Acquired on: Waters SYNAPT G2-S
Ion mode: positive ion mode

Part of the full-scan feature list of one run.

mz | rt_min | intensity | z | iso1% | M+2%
339.251 | 9.59 | 1.5e3 | - | - | -
353.210 | 9.59 | 9.9e2 | - | - | -
185.116 | 9.59 | 8.8e2 | - | - | -
236.167 | 9.59 | 8.4e2 | - | - | -
664.514 | 9.59 | 7.4e2 | - | - | -
405.172 | 9.59 | 7.2e2 | - | - | -
407.276 | 9.59 | 3.8e2 | - | - | -
381.260 | 9.59 | 3.6e2 | - | - | -
284.817 | 9.59 | 3.6e2 | - | - | -
279.157 | 9.59 | 3.4e2 | - | - | -
533.218 | 9.59 | 3.4e2 | - | - | -
259.114 | 9.59 | 3.4e2 | - | - | -
132.988 | 9.59 | 3.1e2 | - | - | -
192.112 | 9.59 | 2.7e2 | - | - | -
371.256 | 9.65 | 2.7e3 | - | - | -
282.279 | 9.65 | 2.3e3 | - | - | -
187.126 | 9.65 | 1.0e3 | - | - | -
151.097 | 9.65 | 6.5e2 | - | - | -
471.329 | 9.65 | 5.2e2 | - | - | -
162.113 | 9.65 | 4.8e2 | - | - | -
114.092 | 9.65 | 4.1e2 | - | - | -
251.126 | 9.65 | 3.8e2 | - | - | -
535.319 | 9.65 | 3.5e2 | - | - | -
404.825 | 9.65 | 3.2e2 | - | - | -
621.270 | 9.65 | 3.1e2 | - | - | -
100.076 | 9.65 | 3.0e2 | - | - | -
365.104 | 9.65 | 2.6e2 | - | - | -
181.095 | 9.65 | 2.2e2 | - | - | -
310.203 | 9.65 | 2.2e2 | - | - | -
184.889 | 9.73 | 2.6e3 | - | - | -
522.596 | 9.73 | 2.2e3 | - | - | -
200.863 | 9.73 | 1.8e3 | - | - | -
282.221 | 9.73 | 1.1e3 | - | - | -
252.876 | 9.73 | 9.4e2 | - | - | -
427.302 | 9.73 | 9.0e2 | - | - | -
383.274 | 9.73 | 7.0e2 | - | - | -
382.316 | 9.73 | 4.4e2 | - | - | -
329.230 | 9.73 | 4.2e2 | - | - | -
236.998 | 9.73 | 4.1e2 | - | - | -
623.379 | 9.73 | 4.0e2 | - | - | -
362.763 | 9.73 | 3.3e2 | - | - | -
301.075 | 9.79 | 1.8e3 | - | - | -
199.181 | 9.79 | 1.4e3 | - | - | -
353.265 | 9.79 | 1.1e3 | - | - | -
481.315 | 9.79 | 9.3e2 | - | - | -
216.837 | 9.79 | 8.8e2 | - | - | -
285.202 | 9.79 | 5.3e2 | - | - | -
134.071 | 9.79 | 5.0e2 | - | - | -
441.321 | 9.79 | 4.9e2 | - | - | -
137.071 | 9.79 | 4.7e2 | - | - | -
725.549 | 9.79 | 4.6e2 | - | - | -
160.097 | 9.79 | 4.2e2 | - | - | -
269.210 | 9.79 | 3.7e2 | - | - | -
259.154 | 9.79 | 2.8e2 | - | - | -
171.149 | 9.87 | 1.9e3 | - | - | -
250.178 | 9.87 | 1.3e3 | - | - | -
174.128 | 9.87 | 1.3e3 | - | - | -
451.303 | 9.87 | 6.3e2 | - | - | -
229.068 | 9.87 | 5.2e2 | - | - | -
177.116 | 9.87 | 4.7e2 | - | - | -
398.242 | 9.87 | 4.4e2 | - | - | -
167.118 | 9.87 | 3.0e2 | - | - | -
284.814 | 9.87 | 3.0e2 | - | - | -
179.118 | 9.87 | 3.0e2 | - | - | -
413.322 | 9.93 | 3.0e3 | - | - | -
332.331 | 9.93 | 1.1e3 | - | - | -
187.126 | 9.93 | 1.0e3 | - | - | -
336.837 | 9.93 | 6.3e2 | - | - | -
313.162 | 9.93 | 4.3e2 | - | - | -
221.162 | 9.93 | 4.2e2 | - | - | -
347.131 | 9.93 | 4.0e2 | - | - | -
185.889 | 9.93 | 3.8e2 | - | - | -
191.130 | 9.93 | 3.6e2 | - | - | -
703.573 | 10.01 | 5.7e2 | - | - | -
195.122 | 10.01 | 5.0e2 | - | - | -
303.105 | 10.01 | 4.5e2 | - | - | -
241.177 | 10.01 | 4.2e2 | - | - | -
221.076 | 10.01 | 3.5e2 | - | - | -
190.108 | 10.01 | 3.4e2 | - | - | -
310.834 | 10.01 | 2.9e2 | - | - | -
144.928 | 10.01 | 2.4e2 | - | - | -
249.185 | 10.07 | 2.7e3 | - | - | -
166.084 | 10.07 | 2.0e3 | - | - | -
337.104 | 10.07 | 1.6e3 | - | - | -
466.316 | 10.07 | 1.5e3 | - | - | -
289.123 | 10.07 | 1.2e3 | - | - | -
377.209 | 10.07 | 1.1e3 | - | - | -
176.119 | 10.07 | 1.0e3 | - | - | -
385.233 | 10.07 | 9.0e2 | - | - | -
162.103 | 10.07 | 8.7e2 | - | - | -
343.132 | 10.07 | 8.6e2 | - | - | -
421.231 | 10.07 | 8.5e2 | - | - | -
350.253 | 10.07 | 7.1e2 | - | - | -
239.089 | 10.07 | 6.7e2 | - | - | -
245.102 | 10.07 | 5.4e2 | - | - | -
104.071 | 10.07 | 4.7e2 | - | - | -
360.362 | 10.07 | 4.4e2 | - | - | -
343.074 | 10.07 | 3.3e2 | - | - | -
178.097 | 10.07 | 3.0e2 | - | - | -
164.106 | 10.07 | 2.8e2 | - | - | -
188.118 | 10.07 | 2.2e2 | - | - | -
565.384 | 10.12 | 2.3e3 | - | - | -
327.100 | 10.12 | 1.5e3 | - | - | -
261.110 | 10.12 | 1.5e3 | - | - | -
455.332 | 10.12 | 9.4e2 | - | - | -
379.113 | 10.12 | 7.0e2 | - | - | -
224.030 | 10.12 | 5.8e2 | - | - | -
302.078 | 10.12 | 4.2e2 | - | - | -
362.149 | 10.12 | 3.6e2 | - | - | -
165.103 | 10.12 | 3.3e2 | - | - | -
373.217 | 10.12 | 3.2e2 | - | - | -
143.959 | 10.12 | 3.1e2 | - | - | -
691.489 | 10.20 | 8.4e2 | - | - | -
718.842 | 10.20 | 3.5e2 | - | - | -
204.125 | 10.20 | 2.8e2 | - | - | -
136.075 | 10.20 | 2.7e2 | - | - | -
601.273 | 10.20 | 2.1e2 | - | - | -
134.096 | 10.20 | 2.0e2 | - | - | -
360.243 | 10.26 | 1.1e3 | - | - | -
427.339 | 10.26 | 1.1e3 | - | - | -
284.295 | 10.26 | 1.1e3 | - | - | -
383.313 | 10.26 | 6.6e2 | - | - | -
339.286 | 10.26 | 5.5e2 | - | - | -
201.074 | 10.34 | 1.3e3 | - | - | -
213.146 | 10.34 | 9.9e2 | - | - | -
174.082 | 10.34 | 6.3e2 | - | - | -
268.850 | 10.34 | 6.2e2 | - | - | -
262.179 | 10.34 | 4.0e2 | - | - | -
232.811 | 10.34 | 3.8e2 | - | - | -
121.040 | 10.34 | 3.8e2 | - | - | -
339.158 | 10.34 | 3.6e2 | - | - | -
225.110 | 10.34 | 2.4e2 | - | - | -
349.272 | 10.40 | 9.7e2 | - | - | -
320.864 | 10.40 | 7.1e2 | - | - | -
761.569 | 10.40 | 3.3e2 | - | - | -
175.086 | 10.40 | 3.0e2 | - | - | -
401.210 | 10.40 | 3.0e2 | - | - | -
150.103 | 10.48 | 7.6e2 | - | - | -
352.809 | 10.48 | 6.2e2 | - | - | -
734.811 | 10.48 | 4.9e2 | - | - | -
352.101 | 10.48 | 4.1e2 | - | - | -
252.124 | 10.48 | 2.9e2 | - | - | -
192.138 | 10.48 | 2.7e2 | - | - | -
316.181 | 10.48 | 2.2e2 | - | - | -
630.786 | 10.48 | 2.2e2 | - | - | -
259.079 | 10.48 | 2.0e2 | - | - | -
524.359 | 10.54 | 2.9e3 | 2 | 35 | -
273.094 | 10.54 | 1.7e3 | - | - | -
375.214 | 10.54 | 1.4e3 | - | - | -
182.058 | 10.54 | 9.0e2 | - | - | -
207.111 | 10.54 | 7.7e2 | - | - | -
326.382 | 10.54 | 7.6e2 | - | - | -
147.092 | 10.54 | 4.0e2 | - | - | -
329.193 | 10.54 | 3.4e2 | - | - | -
472.809 | 10.54 | 3.3e2 | - | - | -
551.629 | 10.54 | 3.0e2 | - | - | -
388.848 | 10.54 | 2.9e2 | - | - | -
271.188 | 10.59 | 8.7e2 | - | - | -
156.042 | 10.59 | 7.4e2 | - | - | -
187.095 | 10.59 | 6.3e2 | - | - | -
287.147 | 10.59 | 3.7e2 | - | - | -
151.087 | 10.59 | 3.6e2 | - | - | -
174.103 | 10.59 | 3.0e2 | - | - | -
168.113 | 10.59 | 2.7e2 | - | - | -
802.795 | 10.67 | 5.6e2 | - | - | -
180.113 | 10.67 | 4.5e2 | - | - | -
250.179 | 10.67 | 3.9e2 | - | - | -
165.139 | 10.67 | 2.9e2 | - | - | -
124.076 | 10.67 | 2.9e2 | - | - | -
705.506 | 10.67 | 2.8e2 | - | - | -
291.155 | 10.67 | 2.5e2 | - | - | -
553.379 | 10.73 | 2.0e3 | 2 | 87 | -
257.136 | 10.73 | 1.6e3 | 1 | 17 | -
261.131 | 10.73 | 1.1e3 | - | - | -
201.110 | 10.73 | 6.8e2 | - | - | -
289.127 | 10.73 | 6.5e2 | - | - | -
136.022 | 10.73 | 4.8e2 | - | - | -
167.080 | 10.73 | 4.2e2 | - | - | -
427.212 | 10.73 | 3.3e2 | - | - | -
312.259 | 10.73 | 3.1e2 | - | - | -
272.153 | 10.73 | 2.9e2 | - | - | -
380.898 | 10.73 | 2.7e2 | - | - | -
345.186 | 10.73 | 2.5e2 | - | - | -
574.826 | 10.73 | 2.1e2 | - | - | -
243.121 | 10.81 | 1.1e3 | - | - | -
410.847 | 10.81 | 4.5e2 | - | - | -
382.315 | 10.81 | 4.5e2 | - | - | -
155.155 | 10.81 | 3.6e2 | - | - | -
750.788 | 10.81 | 3.3e2 | - | - | -
274.098 | 10.81 | 3.2e2 | - | - | -
317.120 | 10.87 | 2.3e3 | - | - | -
258.279 | 10.87 | 7.2e2 | - | - | -
285.131 | 10.87 | 7.0e2 | - | - | -
546.821 | 10.87 | 4.0e2 | - | - | -
280.097 | 10.87 | 3.9e2 | - | - | -
803.651 | 10.87 | 3.5e2 | - | - | -
243.929 | 10.87 | 2.9e2 | - | - | -
401.140 | 10.87 | 2.7e2 | - | - | -
338.342 | 10.95 | 2.7e3 | - | - | -
230.143 | 10.95 | 9.9e2 | - | - | -
734.805 | 10.95 | 6.1e2 | - | - | -
640.818 | 10.95 | 5.5e2 | - | - | -
139.123 | 10.95 | 4.7e2 | - | - | -
259.154 | 10.95 | 4.0e2 | - | - | -
750.774 | 10.95 | 3.8e2 | - | - | -
307.189 | 10.95 | 3.7e2 | - | - | -
262.180 | 10.95 | 3.7e2 | - | - | -
770.848 | 10.95 | 3.6e2 | - | - | -
195.122 | 10.95 | 3.3e2 | - | - | -
203.130 | 10.95 | 3.1e2 | - | - | -
199.094 | 10.95 | 3.0e2 | - | - | -
218.108 | 11.00 | 7.4e2 | - | - | -
702.863 | 11.00 | 5.9e2 | - | - | -
191.129 | 11.00 | 4.2e2 | - | - | -
488.872 | 11.00 | 3.9e2 | - | - | -
523.337 | 11.00 | 3.7e2 | - | - | -
838.837 | 11.00 | 3.4e2 | - | - | -
684.203 | 11.00 | 3.4e2 | - | - | -
506.843 | 11.00 | 2.7e2 | - | - | -
182.190 | 11.00 | 2.7e2 | - | - | -
582.402 | 11.06 | 1.8e3 | - | - | -
361.146 | 11.06 | 1.4e3 | - | - | -
579.922 | 11.06 | 1.2e3 | - | - | -
166.109 | 11.06 | 4.4e2 | - | - | -
164.143 | 11.06 | 4.0e2 | - | - | -
787.587 | 11.06 | 3.8e2 | - | - | -
323.160 | 11.06 | 3.1e2 | - | - | -
171.063 | 11.06 | 2.8e2 | - | - | -
556.859 | 11.06 | 2.7e2 | - | - | -
318.124 | 11.14 | 3.6e2 | - | - | -
624.847 | 11.14 | 3.0e2 | - | - | -
164.106 | 11.14 | 2.7e2 | - | - | -
493.223 | 11.14 | 2.6e2 | - | - | -
149.023 | 11.14 | 2.6e2 | - | - | -
287.143 | 11.14 | 2.5e2 | - | - | -
745.594 | 11.20 | 5.2e2 | - | - | -
682.795 | 11.20 | 3.9e2 | - | - | -
190.098 | 11.20 | 3.9e2 | - | - | -
231.084 | 11.20 | 2.6e2 | - | - | -
228.269 | 11.20 | 2.4e2 | - | - | -
245.099 | 11.28 | 1.1e3 | - | - | -
293.172 | 11.28 | 5.4e2 | - | - | -
376.218 | 11.28 | 3.8e2 | - | - | -
333.151 | 11.28 | 3.8e2 | - | - | -
650.838 | 11.28 | 3.7e2 | - | - | -
818.769 | 11.28 | 3.4e2 | - | - | -
396.872 | 11.28 | 3.0e2 | - | - | -
350.267 | 11.28 | 2.8e2 | - | - | -
137.108 | 11.34 | 8.3e2 | - | - | -
608.944 | 11.34 | 8.1e2 | - | - | -
650.848 | 11.34 | 7.0e2 | - | - | -
175.132 | 11.34 | 6.9e2 | - | - | -
150.977 | 11.34 | 4.8e2 | - | - | -
761.563 | 11.34 | 4.8e2 | 1 | 68 | -
135.092 | 11.34 | 3.8e2 | - | - | -
274.098 | 11.34 | 3.6e2 | - | - | -
327.250 | 11.34 | 3.5e2 | - | - | -
133.076 | 11.34 | 3.2e2 | - | - | -
190.110 | 11.34 | 3.1e2 | - | - | -
122.072 | 11.34 | 2.7e2 | - | - | -
158.097 | 11.41 | 1.1e3 | - | - | -
231.119 | 11.41 | 5.7e2 | - | - | -
245.136 | 11.41 | 4.9e2 | - | - | -
634.873 | 11.41 | 4.8e2 | - | - | -
333.334 | 11.41 | 4.1e2 | - | - | -
279.195 | 11.41 | 3.3e2 | - | - | -
257.099 | 11.41 | 2.9e2 | - | - | -
145.105 | 11.41 | 2.3e2 | - | - | -
692.831 | 11.41 | 2.2e2 | - | - | -
311.220 | 11.41 | 2.1e2 | - | - | -
179.129 | 11.41 | 1.9e2 | - | - | -
226.159 | 11.47 | 5.4e2 | - | - | -
259.115 | 11.47 | 5.1e2 | - | - | -
402.354 | 11.47 | 4.5e2 | - | - | -
336.130 | 11.47 | 4.3e2 | - | - | -
130.159 | 11.47 | 4.3e2 | - | - | -
733.537 | 11.47 | 3.7e2 | - | - | -
192.175 | 11.47 | 2.7e2 | - | - | -
154.098 | 11.47 | 2.5e2 | - | - | -
286.310 | 11.47 | 2.0e2 | - | - | -
273.167 | 11.53 | 2.8e3 | - | - | -
514.876 | 11.53 | 8.2e2 | - | - | -
530.848 | 11.53 | 5.8e2 | - | - | -
844.783 | 11.53 | 4.0e2 | - | - | -
817.665 | 11.53 | 4.0e2 | - | - | -
126.078 | 11.53 | 3.9e2 | - | - | -
443.298 | 11.53 | 3.8e2 | - | - | -
221.162 | 11.53 | 3.7e2 | - | - | -
302.079 | 11.53 | 3.6e2 | - | - | -
455.312 | 11.53 | 3.6e2 | - | - | -
138.092 | 11.53 | 3.6e2 | - | - | -
235.129 | 11.53 | 2.8e2 | - | - | -
192.113 | 11.53 | 2.8e2 | - | - | -
175.124 | 11.53 | 2.5e2 | - | - | -
214.252 | 11.53 | 2.1e2 | - | - | -
661.465 | 11.61 | 1.0e3 | - | - | -
640.439 | 11.61 | 6.5e2 | - | - | -
178.134 | 11.61 | 5.5e2 | - | - | -
184.112 | 11.61 | 4.8e2 | - | - | -
150.092 | 11.61 | 3.7e2 | - | - | -
120.081 | 11.61 | 3.6e2 | - | - | -
179.117 | 11.61 | 3.0e2 | - | - | -
557.093 | 11.61 | 2.6e2 | - | - | -
261.146 | 11.61 | 2.0e2 | - | - | -
367.152 | 11.67 | 1.1e3 | - | - | -
164.119 | 11.67 | 6.8e2 | - | - | -
285.204 | 11.67 | 6.0e2 | - | - | -
284.331 | 11.67 | 3.2e2 | - | - | -
163.123 | 11.67 | 3.0e2 | - | - | -
776.790 | 11.67 | 2.7e2 | - | - | -
464.858 | 11.67 | 2.7e2 | - | - | -
834.741 | 11.67 | 2.5e2 | - | - | -
342.858 | 11.67 | 2.1e2 | - | - | -
315.177 | 11.75 | 1.0e3 | - | - | -
255.058 | 11.75 | 3.5e2 | - | - | -
258.137 | 11.75 | 2.9e2 | - | - | -
388.393 | 11.75 | 2.8e2 | - | - | -
377.178 | 11.75 | 2.7e2 | - | - | -
422.881 | 11.75 | 2.5e2 | - | - | -
194.130 | 11.75 | 2.5e2 | - | - | -
301.162 | 11.80 | 9.3e2 | - | - | -
215.089 | 11.80 | 8.7e2 | - | - | -
130.065 | 11.80 | 5.5e2 | - | - | -
304.300 | 11.80 | 5.2e2 | - | - | -
192.138 | 11.80 | 4.0e2 | - | - | -
286.952 | 11.80 | 3.6e2 | - | - | -
463.871 | 11.80 | 3.2e2 | - | - | -
818.672 | 11.80 | 3.2e2 | - | - | -
792.773 | 11.80 | 3.0e2 | - | - | -
454.830 | 11.80 | 2.7e2 | - | - | -
207.124 | 11.80 | 2.6e2 | - | - | -
815.704 | 11.80 | 2.4e2 | - | - | -
838.836 | 11.80 | 2.4e2 | - | - | -
136.087 | 11.88 | 5.7e2 | - | - | -
313.232 | 11.88 | 3.7e2 | - | - | -
377.207 | 11.88 | 3.7e2 | - | - | -
808.746 | 11.88 | 3.4e2 | - | - | -
134.097 | 11.88 | 3.3e2 | - | - | -
177.139 | 11.88 | 2.4e2 | - | - | -
167.091 | 11.88 | 2.2e2 | - | - | -
210.084 | 11.88 | 2.2e2 | - | - | -
138.103 | 11.94 | 1.2e3 | - | - | -
485.302 | 11.94 | 8.6e2 | - | - | -
469.326 | 11.94 | 8.5e2 | - | - | -
139.098 | 11.94 | 5.6e2 | - | - | -
478.835 | 11.94 | 5.3e2 | - | - | -
166.134 | 11.94 | 3.3e2 | - | - | -
243.931 | 11.94 | 2.7e2 | - | - | -
165.139 | 11.94 | 2.5e2 | - | - | -
444.241 | 11.94 | 2.3e2 | - | - | -
794.765 | 11.94 | 2.2e2 | - | - | -
357.147 | 12.00 | 1.9e3 | 1 | 25 | -
279.093 | 12.00 | 1.7e3 | - | - | -
354.285 | 12.00 | 8.9e2 | - | - | -
669.463 | 12.00 | 5.7e2 | - | - | -
410.850 | 12.00 | 5.5e2 | - | - | -
178.160 | 12.00 | 3.9e2 | - | - | -
161.108 | 12.00 | 3.3e2 | - | - | -
293.173 | 12.00 | 3.2e2 | - | - | -
705.509 | 12.00 | 3.0e2 | - | - | -
632.111 | 12.08 | 2.3e3 | 1 | 48 | -
271.152 | 12.08 | 1.0e3 | - | - | -
355.070 | 12.08 | 5.3e2 | - | - | -
139.087 | 12.08 | 4.9e2 | - | - | -
789.633 | 12.08 | 3.8e2 | - | - | -
329.156 | 12.08 | 3.8e2 | - | - | -
100.076 | 12.08 | 3.6e2 | - | - | -
231.098 | 12.08 | 2.4e2 | - | - | -
171.063 | 12.08 | 2.3e2 | - | - | -
426.829 | 12.08 | 2.2e2 | - | - | -
299.146 | 12.08 | 2.1e2 | - | - | -
233.078 | 12.13 | 9.5e2 | - | - | -
373.120 | 12.13 | 8.3e2 | 1 | 35 | -
421.146 | 12.13 | 4.6e2 | - | - | -
189.052 | 12.13 | 3.4e2 | - | - | -
231.144 | 12.13 | 3.4e2 | - | - | -
400.216 | 12.13 | 2.8e2 | - | - | -
262.112 | 12.13 | 2.5e2 | - | - | -
279.191 | 12.13 | 2.4e2 | - | - | -
126.086 | 12.13 | 2.2e2 | - | - | -
376.258 | 12.13 | 2.1e2 | - | - | -
300.886 | 12.13 | 1.9e2 | - | - | -
705.130 | 12.21 | 2.8e3 | 1 | 45 | 53
122.097 | 12.21 | 1.6e3 | - | - | -
355.152 | 12.21 | 5.2e2 | - | - | -
277.105 | 12.21 | 3.5e2 | - | - | -
520.820 | 12.21 | 3.3e2 | - | - | -
425.133 | 12.21 | 3.1e2 | - | - | -
354.894 | 12.21 | 3.1e2 | - | - | -
264.845 | 12.21 | 3.0e2 | - | - | -
178.098 | 12.21 | 2.6e2 | - | - | -
309.203 | 12.21 | 2.4e2 | - | - | -
316.180 | 12.21 | 2.0e2 | - | - | -
124.923 | 12.27 | 4.0e2 | - | - | -
368.424 | 12.27 | 3.6e2 | - | - | -
107.061 | 12.35 | 4.2e2 | - | - | -
251.126 | 12.35 | 4.0e2 | - | - | -
148.112 | 12.35 | 3.7e2 | - | - | -
776.791 | 12.35 | 3.3e2 | - | - | -
488.871 | 12.35 | 3.2e2 | - | - | -
